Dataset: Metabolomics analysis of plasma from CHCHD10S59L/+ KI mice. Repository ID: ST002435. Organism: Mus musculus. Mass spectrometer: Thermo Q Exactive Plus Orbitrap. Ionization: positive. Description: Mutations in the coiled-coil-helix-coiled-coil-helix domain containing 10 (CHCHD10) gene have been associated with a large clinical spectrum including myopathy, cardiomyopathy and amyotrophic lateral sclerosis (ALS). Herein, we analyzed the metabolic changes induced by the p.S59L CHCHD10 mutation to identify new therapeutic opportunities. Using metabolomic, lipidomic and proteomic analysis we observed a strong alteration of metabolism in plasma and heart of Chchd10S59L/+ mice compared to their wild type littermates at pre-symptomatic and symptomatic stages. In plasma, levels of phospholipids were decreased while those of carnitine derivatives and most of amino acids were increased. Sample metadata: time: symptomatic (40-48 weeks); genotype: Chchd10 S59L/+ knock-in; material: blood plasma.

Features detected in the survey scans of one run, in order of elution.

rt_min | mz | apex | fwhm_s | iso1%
9.16 | 552.404 | 4.8e5 | 3 | 36
9.16 | 580.398 | 3.4e5 | 5 | 31
9.18 | 276.120 | 2.7e5 | 3 | -
9.18 | 703.541 | 3.8e5 | 4 | 40
9.19 | 295.130 | 5.3e5 | 4 | -
9.20 | 61.041 | 5.2e5 | 12 | -
9.21 | 290.161 | 1.3e6 | 4 | 16
9.22 | 511.176 | 3.7e5 | 11 | -
9.22 | 594.451 | 2.8e5 | 3 | 43
9.22 | 694.431 | 3.1e5 | 6 | -
9.22 | 680.416 | 3.0e5 | 5 | 33
9.23 | 148.133 | 7.1e5 | 5 | 11
9.23 | 606.451 | 7.3e5 | 3 | 39
9.23 | 84.082 | 2.6e5 | 6 | -
9.24 | 581.366 | 7.2e5 | 5 | -
9.24 | 598.364 | 5.4e5 | 3 | 18
9.24 | 114.092 | 5.0e5 | 8 | -
9.25 | 86.061 | 6.0e5 | 6 | -
9.25 | 550.388 | 9.4e5 | 4 | 37
9.25 | 634.314 | 2.7e5 | 3 | 36
9.26 | 508.377 | 2.8e5 | 4 | 35
9.27 | 538.388 | 7.2e5 | 4 | 30
9.28 | 144.102 | 2.1e6 | 4 | 7
9.28 | 112.076 | 5.4e5 | 4 | -
9.28 | 98.097 | 2.9e5 | 4 | -
9.28 | 114.092 | 5.0e5 | 4 | 9
9.29 | 606.297 | 2.8e5 | 3 | 43
9.29 | 104.071 | 1.5e6 | 4 | 5
9.30 | 580.435 | 1.7e6 | 3 | 30
9.30 | 204.044 | 5.5e5 | 3 | -
9.31 | 102.056 | 1.4e6 | 4 | 4
9.31 | 84.045 | 1.7e6 | 4 | 6
9.32 | 748.478 | 3.4e5 | 3 | 37
9.32 | 624.426 | 5.8e5 | 4 | 31
9.33 | 582.298 | 6.2e5 | 3 | 28
9.33 | 566.323 | 3.3e5 | 3 | 34
9.33 | 434.303 | 1.2e6 | 3 | 24
9.34 | 311.125 | 2.8e5 | 3 | -
9.34 | 548.373 | 8.7e5 | 3 | 28
9.34 | 168.066 | 6.4e5 | 6 | -
9.34 | 70.066 | 5.8e5 | 1 | -
9.36 | 98.985 | 1.6e6 | 5 | -
9.36 | 173.021 | 8.2e5 | 4 | -
9.36 | 166.087 | 6.4e5 | 9 | -
9.36 | 566.383 | 2.9e5 | 5 | 35
9.37 | 125.000 | 4.6e5 | 5 | -
9.37 | 506.361 | 3.3e5 | 4 | 35
9.37 | 563.332 | 8.7e5 | 3 | -
9.37 | 112.076 | 5.4e5 | 9 | -
9.37 | 566.347 | 3.1e5 | 8 | 33
9.38 | 602.350 | 3.3e5 | 3 | -
9.38 | 76.040 | 1.0e6 | 4 | -
9.38 | 632.394 | 4.3e5 | 4 | 36
9.39 | 330.203 | 3.6e5 | 4 | -
9.39 | 578.419 | 1.1e6 | 4 | 35
9.39 | 608.394 | 1.0e6 | 3 | -
9.39 | 566.419 | 3.3e5 | 3 | 34
9.40 | 61.041 | 5.6e5 | 3 | -
9.40 | 705.188 | 4.7e5 | 3 | 27
9.41 | 652.384 | 1.1e6 | 5 | 36
9.41 | 666.400 | 8.2e5 | 5 | 34
9.41 | 609.398 | 3.6e5 | 3 | -
9.41 | 176.129 | 2.6e5 | 5 | -
9.41 | 618.378 | 8.3e5 | 4 | 36
9.41 | 684.258 | 2.7e5 | 3 | 30
9.41 | 689.213 | 5.9e5 | 3 | 25
9.42 | 160.134 | 9.1e5 | 1 | -
9.42 | 170.118 | 7.8e5 | 1 | -
9.42 | 223.989 | 7.2e5 | 1 | -
9.42 | 70.066 | 6.4e5 | 6 | -
9.42 | 81.046 | 5.6e5 | 1 | -
9.42 | 111.056 | 5.5e5 | 1 | -
9.42 | 189.087 | 4.8e5 | 1 | -
9.42 | 173.093 | 4.7e5 | 1 | -
9.42 | 325.250 | 4.7e5 | 1 | 15
9.42 | 171.077 | 4.5e5 | 1 | -
9.42 | 143.082 | 4.4e5 | 1 | -
9.42 | 113.072 | 4.3e5 | 1 | -
9.42 | 99.056 | 3.4e5 | 1 | -
9.42 | 184.986 | 3.3e5 | 35 | -
9.42 | 86.097 | 3.2e5 | 2 | -
9.43 | 560.313 | 2.0e6 | 3 | 28
9.43 | 152.071 | 5.3e5 | 4 | 13
9.44 | 638.276 | 1.6e6 | 6 | 38
9.44 | 542.325 | 1.1e6 | 3 | 26
9.46 | 61.041 | 5.4e5 | 1 | -
9.47 | 247.129 | 4.0e5 | 4 | -
9.47 | 139.988 | 3.0e5 | 7 | -
9.47 | 175.083 | 2.9e5 | 3 | -
9.47 | 120.102 | 4.1e5 | 34 | -
9.48 | 510.357 | 2.0e6 | 4 | -
9.48 | 480.346 | 1.3e6 | 3 | 28
9.48 | 131.090 | 5.2e5 | 11 | -
9.48 | 144.066 | 1.2e6 | 88 | -
9.48 | 151.116 | 4.6e5 | 34 | -
9.48 | 596.394 | 4.0e5 | 4 | -
9.48 | 195.123 | 3.6e5 | 24 | -
9.49 | 70.066 | 6.1e5 | 5 | -
9.49 | 60.082 | 2.8e5 | 1 | -
9.49 | 83.061 | 1.5e6 | 3 | -
9.49 | 590.360 | 3.7e5 | 3 | -
9.49 | 86.061 | 6.3e5 | 12 | -
9.49 | 720.447 | 6.3e5 | 3 | 35
9.49 | 554.410 | 3.2e5 | 4 | -
9.50 | 570.357 | 8.8e5 | 2 | 32
9.50 | 511.360 | 5.5e5 | 5 | 22
9.50 | 144.102 | 1.6e6 | 4 | 6
9.50 | 59.074 | 7.5e5 | 2 | -
9.50 | 102.092 | 6.8e5 | 6 | -
9.50 | 151.116 | 5.4e5 | 13 | -
9.50 | 100.076 | 4.2e5 | 71 | -
9.51 | 58.066 | 1.4e6 | 4 | -
9.51 | 100.112 | 4.4e5 | 5 | -
9.51 | 308.092 | 1.5e6 | 3 | -
9.51 | 205.121 | 1.4e6 | 2 | -
9.51 | 407.240 | 8.0e5 | 3 | 27
9.51 | 282.101 | 3.0e5 | 3 | -
9.52 | 106.087 | 1.7e6 | 19 | -
9.52 | 61.041 | 6.5e5 | 4 | -
9.52 | 147.085 | 4.4e5 | 11 | -
9.52 | 60.082 | 3.3e5 | 3 | -
9.52 | 146.053 | 3.0e5 | 3 | -
9.52 | 73.029 | 2.8e5 | 8 | -
9.53 | 133.061 | 1.5e6 | 5 | -
9.53 | 112.076 | 6.8e5 | 12 | -
9.53 | 502.328 | 4.0e5 | 3 | -
9.53 | 316.187 | 3.8e5 | 4 | -
9.53 | 87.056 | 3.1e5 | 5 | -
9.54 | 122.097 | 1.9e6 | 173 | 11
9.54 | 497.160 | 7.1e5 | 9 | 30
9.54 | 652.383 | 3.4e5 | 2 | 51
9.54 | 561.402 | 3.3e5 | 3 | -
9.54 | 83.061 | 1.9e6 | 5 | -
9.54 | 542.323 | 1.9e6 | 3 | 32
9.54 | 572.372 | 1.0e6 | 3 | 48
9.54 | 176.129 | 6.0e5 | 4 | -
9.54 | 588.344 | 5.2e5 | 3 | 33
9.54 | 223.053 | 2.7e5 | 4 | -
9.55 | 151.097 | 2.6e5 | 39 | -
9.56 | 110.028 | 3.1e5 | 1 | -
9.56 | 508.341 | 5.9e5 | 4 | -
9.56 | 74.061 | 4.4e5 | 19 | -
9.57 | 576.344 | 3.0e5 | 3 | 34
9.57 | 590.323 | 1.5e6 | 4 | 38
9.58 | 571.349 | 5.8e5 | 2 | -
9.58 | 606.297 | 2.0e6 | 3 | 34
9.59 | 104.108 | 1.1e6 | 1 | -
9.59 | 125.000 | 7.5e5 | 5 | -
9.59 | 161.092 | 3.9e5 | 3 | -
9.60 | 88.076 | 1.7e6 | 17 | -
9.60 | 70.066 | 5.1e5 | 19 | -
9.60 | 478.329 | 5.0e5 | 4 | -
9.60 | 110.028 | 2.0e6 | 4 | -
9.60 | 92.017 | 3.3e5 | 3 | -
9.61 | 699.412 | 2.0e6 | 2 | 43
9.61 | 231.062 | 8.4e5 | 3 | 12
9.61 | 624.389 | 3.4e5 | 5 | -
9.62 | 217.130 | 3.5e5 | 3 | -
9.62 | 104.108 | 1.4e6 | 2 | -
9.63 | 276.145 | 8.8e5 | 3 | -
9.63 | 571.361 | 7.9e5 | 2 | 23
9.63 | 61.041 | 6.4e5 | 19 | -
9.64 | 154.059 | 1.5e6 | 3 | -
9.64 | 136.048 | 8.4e5 | 4 | -
9.64 | 733.479 | 3.5e5 | 2 | 47
9.64 | 285.129 | 3.2e5 | 3 | -
9.65 | 536.373 | 9.6e5 | 4 | 44
9.65 | 582.298 | 1.3e6 | 5 | 30
9.65 | 679.443 | 4.1e5 | 3 | 49
9.65 | 58.555 | 2.6e5 | 1 | -
9.66 | 566.323 | 9.0e5 | 4 | 39
9.66 | 507.365 | 5.2e5 | 2 | -
9.66 | 528.383 | 3.1e5 | 3 | -
9.66 | 610.410 | 2.9e5 | 3 | -
9.66 | 83.061 | 1.3e6 | 4 | -
9.66 | 808.488 | 3.0e5 | 3 | -
9.67 | 506.362 | 9.2e5 | 2 | -
9.67 | 676.912 | 2.9e5 | 2 | 66
9.67 | 666.427 | 8.8e5 | 3 | 66
9.67 | 862.577 | 7.5e5 | 2 | 85
9.67 | 524.055 | 5.6e5 | 3 | 33
9.67 | 524.680 | 3.7e5 | 3 | -
9.67 | 612.316 | 2.9e5 | 3 | -
9.67 | 524.699 | 2.6e5 | 3 | -
9.67 | 678.429 | 2.6e5 | 4 | -
9.68 | 623.290 | 4.4e5 | 2 | -
9.68 | 339.210 | 3.2e5 | 3 | 65
9.68 | 808.532 | 2.8e5 | 3 | -
9.68 | 600.891 | 6.3e5 | 3 | 97
9.68 | 807.526 | 4.8e5 | 2 | 111
9.68 | 303.695 | 3.4e5 | 2 | -
9.68 | 95.061 | 2.7e5 | 5 | -
9.69 | 200.052 | 3.4e5 | 4 | -
9.69 | 610.876 | 3.4e5 | 3 | 49
9.69 | 132.061 | 3.1e5 | 1 | -
9.69 | 592.347 | 1.6e6 | 3 | 52
9.69 | 797.041 | 9.1e5 | 3 | 71
9.69 | 303.193 | 5.2e5 | 3 | -
9.69 | 546.848 | 3.7e5 | 2 | -
9.70 | 545.842 | 3.9e5 | 4 | -
9.70 | 141.066 | 1.4e6 | 6 | 8
9.70 | 568.362 | 8.9e5 | 3 | 35
9.70 | 584.313 | 4.4e5 | 2 | -
9.70 | 796.029 | 3.9e5 | 3 | 80
9.70 | 157.098 | 2.8e5 | 4 | -
9.71 | 123.041 | 3.6e5 | 6 | -
9.71 | 110.009 | 1.4e6 | 11 | -
9.71 | 128.020 | 1.4e6 | 11 | 14
9.71 | 152.036 | 9.8e5 | 13 | -
9.71 | 265.016 | 3.6e5 | 5 | 26
9.72 | 534.346 | 1.3e6 | 4 | 56
9.72 | 653.427 | 4.4e5 | 5 | 41
9.72 | 482.326 | 8.0e5 | 2 | 23
9.72 | 795.524 | 5.0e5 | 3 | -
9.72 | 497.160 | 3.1e5 | 4 | -
9.72 | 242.000 | 3.0e5 | 5 | -
9.72 | 124.087 | 2.8e5 | 8 | -
9.73 | 192.062 | 1.4e6 | 6 | -
9.73 | 169.046 | 1.0e6 | 8 | 13
9.73 | 504.346 | 6.7e5 | 2 | 28
9.74 | 522.673 | 3.5e5 | 3 | -
9.74 | 522.050 | 2.7e5 | 4 | 31
9.74 | 590.332 | 2.0e6 | 4 | 37
9.74 | 153.033 | 1.2e6 | 15 | -
9.74 | 794.018 | 9.3e5 | 3 | 124
9.74 | 84.045 | 3.4e5 | 3 | -
9.74 | 544.830 | 3.2e5 | 4 | -
9.75 | 98.985 | 3.8e5 | 3 | -
9.75 | 621.274 | 5.5e5 | 1 | -
9.76 | 74.097 | 7.3e5 | 3 | -
9.76 | 223.989 | 6.1e5 | 2 | -
9.76 | 81.046 | 3.2e5 | 3 | -
9.76 | 580.282 | 2.8e5 | 4 | -
9.77 | 538.424 | 6.7e5 | 3 | 35
9.77 | 345.702 | 5.3e5 | 2 | 36
9.77 | 527.341 | 3.1e5 | 3 | 70
9.77 | 325.250 | 9.2e5 | 1 | -
9.77 | 303.885 | 8.8e5 | 1 | -
9.77 | 160.134 | 6.7e5 | 1 | -
9.77 | 128.951 | 4.8e5 | 1 | -
9.77 | 111.056 | 4.5e5 | 1 | -
9.77 | 210.161 | 4.1e5 | 2 | -
9.77 | 173.092 | 3.7e5 | 2 | -
9.77 | 339.229 | 3.6e5 | 2 | -
9.77 | 296.259 | 3.6e5 | 1 | -
9.77 | 139.988 | 3.5e5 | 3 | -
9.77 | 113.964 | 3.0e5 | 2 | -
9.77 | 189.087 | 2.9e5 | 2 | -
9.77 | 137.071 | 2.7e5 | 2 | -
9.77 | 156.102 | 2.7e5 | 4 | -
9.78 | 72.082 | 6.1e5 | 6 | -
9.78 | 690.396 | 4.2e5 | 3 | 55
9.79 | 548.313 | 1.1e6 | 2 | 27
9.79 | 74.097 | 7.7e5 | 5 | -
9.79 | 532.336 | 8.7e5 | 2 | 53
9.79 | 483.155 | 3.5e5 | 3 | 45
9.79 | 152.032 | 2.6e5 | 3 | -
9.80 | 169.059 | 1.5e6 | 3 | 5
9.80 | 151.048 | 3.0e5 | 3 | -
9.80 | 526.334 | 2.7e5 | 2 | 55
9.80 | 315.116 | 2.1e6 | 3 | 16
9.80 | 185.033 | 1.3e6 | 3 | 5
9.80 | 337.098 | 3.0e5 | 3 | 23
9.81 | 215.052 | 1.2e6 | 5 | -
9.81 | 102.056 | 4.4e5 | 6 | -
9.81 | 101.072 | 1.4e6 | 4 | -
9.81 | 83.061 | 1.0e6 | 3 | -
9.81 | 688.381 | 1.2e6 | 3 | 50
9.81 | 428.713 | 4.2e5 | 3 | 65
9.81 | 651.411 | 4.0e5 | 3 | -
9.81 | 501.748 | 3.4e5 | 2 | 44
9.82 | 171.077 | 1.3e6 | 5 | -
9.82 | 790.994 | 1.4e6 | 2 | 100
9.82 | 344.694 | 7.5e5 | 3 | 24
9.82 | 148.074 | 3.9e5 | 4 | -
9.82 | 615.352 | 3.7e5 | 3 | 69
9.83 | 570.342 | 7.0e5 | 5 | -
9.83 | 429.713 | 3.0e5 | 3 | -
9.83 | 502.329 | 7.7e5 | 3 | -
9.83 | 520.650 | 4.7e5 | 3 | 27
9.83 | 619.257 | 4.3e5 | 2 | -
9.84 | 74.061 | 4.6e5 | 13 | -
9.84 | 345.195 | 3.9e5 | 3 | -
9.84 | 778.993 | 1.1e6 | 2 | 109
9.84 | 588.316 | 9.0e5 | 3 | -
9.84 | 468.310 | 5.9e5 | 3 | -
9.84 | 520.023 | 4.7e5 | 3 | 37
9.84 | 603.351 | 3.0e5 | 3 | -
9.85 | 98.985 | 7.4e5 | 3 | -
9.85 | 137.046 | 7.3e5 | 4 | -
9.85 | 151.116 | 4.4e5 | 23 | -
9.85 | 143.082 | 1.9e6 | 4 | -
9.85 | 349.055 | 6.1e5 | 3 | -
9.85 | 664.380 | 3.3e5 | 3 | 63
9.85 | 106.087 | 1.6e6 | 3 | -
9.85 | 83.061 | 1.2e6 | 3 | -
9.85 | 582.378 | 5.2e5 | 2 | -
9.85 | 520.827 | 3.9e5 | 2 | -
9.86 | 766.994 | 1.3e6 | 2 | 94
9.86 | 332.694 | 5.0e5 | 3 | -
9.86 | 223.989 | 1.0e6 | 2 | -
9.86 | 282.280 | 5.5e5 | 2 | -
9.86 | 420.287 | 5.3e5 | 3 | -
9.86 | 170.118 | 5.2e5 | 1 | -
9.86 | 184.986 | 3.1e5 | 6 | -
9.87 | 144.066 | 1.5e6 | 44 | -
9.87 | 147.085 | 5.2e5 | 15 | -
9.87 | 564.317 | 1.9e6 | 5 | 40
9.87 | 98.985 | 1.1e6 | 3 | -
9.87 | 496.623 | 7.7e5 | 3 | 25
9.87 | 177.095 | 3.0e5 | 5 | -
9.87 | 192.139 | 3.0e5 | 7 | -
9.88 | 599.441 | 4.2e5 | 4 | -
9.88 | 166.063 | 3.1e5 | 5 | -
9.88 | 185.077 | 3.0e5 | 4 | -
9.88 | 755.996 | 1.7e6 | 4 | 48
9.88 | 496.050 | 1.4e6 | 3 | 27
9.88 | 215.085 | 2.8e5 | 6 | -
9.89 | 125.000 | 1.1e6 | 5 | -
9.89 | 508.827 | 7.7e5 | 3 | 33
9.89 | 479.334 | 7.2e5 | 2 | -
9.89 | 58.065 | 3.8e5 | 4 | -
9.89 | 136.022 | 3.6e5 | 4 | -
9.89 | 595.258 | 1.7e6 | 1 | 30
9.89 | 627.411 | 2.9e5 | 2 | -
9.89 | 496.640 | 8.7e5 | 3 | 34
9.89 | 289.178 | 3.2e5 | 4 | -
9.89 | 139.988 | 3.2e5 | 2 | -
9.89 | 217.108 | 2.7e5 | 6 | -
9.90 | 478.331 | 1.9e6 | 4 | -
9.90 | 522.797 | 1.2e6 | 2 | 95
9.90 | 536.297 | 9.7e5 | 5 | 22
9.90 | 500.352 | 7.1e5 | 4 | -
9.90 | 523.359 | 2.8e5 | 3 | -
9.90 | 736.479 | 2.8e5 | 2 | -
9.91 | 538.352 | 4.3e5 | 4 | -
9.91 | 200.092 | 3.9e5 | 4 | -
9.91 | 518.818 | 2.9e5 | 2 | -
9.92 | 160.097 | 1.2e6 | 5 | -
9.92 | 568.326 | 1.1e6 | 4 | 33
9.92 | 170.118 | 2.9e5 | 3 | -
9.93 | 406.272 | 2.9e5 | 3 | -
9.93 | 279.171 | 1.0e6 | 3 | 22
9.93 | 668.416 | 3.8e5 | 3 | 29
9.93 | 497.160 | 1.0e6 | 3 | 25
9.94 | 61.041 | 5.5e5 | 2 | -
9.95 | 510.393 | 1.6e6 | 3 | 32
9.95 | 532.281 | 9.6e5 | 4 | 28
9.96 | 517.311 | 3.4e5 | 4 | -
9.97 | 159.113 | 3.6e5 | 4 | -
9.97 | 516.308 | 9.4e5 | 4 | -
9.98 | 59.061 | 2.8e5 | 5 | -
9.99 | 248.150 | 1.4e6 | 3 | 12
9.99 | 584.337 | 1.0e6 | 4 | 33
9.99 | 547.387 | 3.5e5 | 4 | 35
10.01 | 88.076 | 1.9e6 | 14 | -
10.01 | 316.224 | 5.5e5 | 4 | 18
10.02 | 189.124 | 3.4e5 | 12 | -
10.02 | 72.082 | 9.2e5 | 11 | -
10.04 | 204.124 | 9.6e5 | 9 | -
10.05 | 106.087 | 1.5e6 | 14 | -
10.05 | 540.367 | 1.2e6 | 3 | 29
10.06 | 708.448 | 4.6e5 | 3 | 44
10.06 | 134.045 | 3.9e5 | 11 | -
10.06 | 74.097 | 1.1e6 | 10 | -
10.07 | 103.040 | 8.5e5 | 1 | -
10.07 | 176.165 | 6.4e5 | 4 | -
10.07 | 120.102 | 3.8e5 | 38 | -
10.07 | 562.352 | 3.3e5 | 7 | -
10.07 | 692.416 | 3.6e5 | 2 | 40
10.07 | 245.162 | 3.1e5 | 3 | -
10.08 | 131.090 | 5.7e5 | 20 | -
10.08 | 130.159 | 3.1e5 | 12 | -
10.09 | 119.090 | 1.6e6 | 1 | -
10.09 | 127.051 | 8.2e5 | 4 | -
10.09 | 60.081 | 6.6e5 | 3 | -
10.09 | 124.087 | 4.7e5 | 11 | -
10.09 | 85.029 | 4.1e5 | 3 | -
10.09 | 534.320 | 2.2e6 | 5 | 29
10.09 | 134.082 | 2.1e6 | 16 | -
10.09 | 103.040 | 1.7e6 | 3 | -
10.09 | 83.061 | 1.2e6 | 12 | -
10.09 | 240.090 | 6.4e5 | 3 | -
10.09 | 150.128 | 3.3e5 | 21 | -
10.10 | 138.055 | 1.7e6 | 1 | -
10.10 | 561.340 | 6.0e5 | 4 | -
10.10 | 582.321 | 5.6e5 | 3 | -
10.10 | 578.347 | 5.4e5 | 4 | -
10.10 | 558.321 | 6.6e5 | 4 | -
10.10 | 165.120 | 4.9e5 | 4 | -
10.10 | 114.055 | 3.2e5 | 19 | -
10.11 | 74.097 | 1.2e6 | 9 | -
10.11 | 323.218 | 7.7e5 | 3 | 30
10.11 | 175.108 | 6.6e5 | 6 | -
10.11 | 162.382 | 3.2e5 | 3 | -
10.11 | 576.332 | 2.8e5 | 4 | -
10.11 | 560.336 | 2.0e6 | 4 | -
10.11 | 100.113 | 2.8e5 | 7 | -
10.11 | 518.325 | 2.7e5 | 2 | -
10.11 | 136.112 | 4.7e5 | 69 | -
